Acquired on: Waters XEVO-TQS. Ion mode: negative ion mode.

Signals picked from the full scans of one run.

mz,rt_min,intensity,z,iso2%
327.512,6.56,6.9e7,-,-
327.576,6.56,5.0e7,-,-
454.797,6.56,3.1e7,-,-
455.181,6.56,3.0e7,-,-
454.989,6.56,2.9e7,-,-
455.245,6.56,2.8e7,-,-
455.053,6.56,2.7e7,-,-
455.373,6.56,2.7e7,-,-
454.861,6.56,2.3e7,-,-
454.733,6.56,2.3e7,-,-
423.233,6.56,2.2e7,-,-
455.309,6.56,2.2e7,-,-
454.669,6.56,2.2e7,-,-
328.088,6.56,1.9e7,-,-
328.024,6.56,1.9e7,-,-
328.280,6.56,1.8e7,-,-
328.152,6.56,1.6e7,-,-
424.705,6.56,1.5e7,-,-
424.961,6.56,1.5e7,-,-
328.344,6.56,1.4e7,-,-
328.408,6.56,1.4e7,-,-
328.472,6.56,1.4e7,-,-
328.216,6.56,1.4e7,-,-
325.655,6.59,1.3e8,-,-
325.591,6.59,1.3e8,-,-
325.527,6.59,1.3e8,-,-
325.463,6.59,1.3e8,-,-
325.335,6.59,1.3e8,-,-
325.399,6.59,1.3e8,-,-
325.719,6.59,1.3e8,-,-
324.695,6.59,1.3e8,-,-
324.630,6.59,1.3e8,-,-
324.759,6.59,1.3e8,-,-
325.207,6.59,1.3e8,-,-
325.143,6.59,1.3e8,-,-
325.079,6.59,1.3e8,-,-
325.015,6.59,1.3e8,-,-
324.951,6.59,1.3e8,-,-
324.887,6.59,1.3e8,-,-
324.823,6.59,1.3e8,-,-
325.271,6.59,1.3e8,-,-
326.167,6.59,1.3e8,-,-
326.103,6.59,1.3e8,-,-
326.487,6.59,1.3e8,-,-
326.423,6.59,1.3e8,-,-
326.359,6.59,1.3e8,-,-
326.295,6.59,1.3e8,-,-
326.231,6.59,1.3e8,-,-
325.783,6.59,1.3e8,-,-
325.847,6.59,1.3e8,-,-
325.975,6.59,1.3e8,-,-
326.039,6.59,1.3e8,-,-
325.911,6.59,1.3e8,-,-
326.551,6.59,1.3e8,-,-
324.566,6.59,1.1e8,-,-
454.925,6.59,2.8e7,-,-
455.117,6.59,2.6e7,-,-
324.502,6.59,2.6e7,-,-
327.640,6.59,2.5e7,-,-
455.437,6.59,1.9e7,-,-
327.704,6.59,1.8e7,-,-
455.501,6.59,1.7e7,-,-
454.605,6.59,1.5e7,-,-
424.769,6.59,1.3e7,-,-
455.565,6.59,1.1e7,-,-
340.254,6.80,1.3e8,-,-
340.189,6.80,1.3e8,-,-
339.997,6.80,1.3e8,-,-
339.933,6.80,1.3e8,-,-
339.805,6.80,1.3e8,-,-
340.126,6.80,1.3e8,-,-
340.382,6.80,1.3e8,-,-
340.318,6.80,1.3e8,-,-
339.869,6.80,1.3e8,-,-
340.446,6.80,1.3e8,-,-
340.510,6.80,1.2e8,-,-
340.574,6.80,9.4e7,-,-
340.638,6.80,7.4e7,-,-
341.278,6.80,6.8e7,-,-
341.150,6.80,6.7e7,-,-
340.958,6.80,6.3e7,-,-
341.214,6.80,6.2e7,-,-
341.022,6.80,6.2e7,-,-
341.086,6.80,6.2e7,-,-
341.406,6.80,5.9e7,-,-
340.702,6.80,5.9e7,-,-
341.342,6.80,5.8e7,-,-
340.766,6.80,5.3e7,-,-
340.894,6.80,5.2e7,-,-
340.830,6.80,5.2e7,-,-
341.470,6.80,5.1e7,-,-
341.534,6.80,5.0e7,-,-
341.598,6.80,3.3e7,-,-
341.662,6.80,2.5e7,-,-
338.525,6.80,2.1e7,-,-
469.202,6.80,1.2e7,-,-
342.367,6.80,1.1e7,-,-
339.549,6.83,1.3e8,-,-
339.485,6.83,1.3e8,-,-
339.421,6.83,1.3e8,-,-
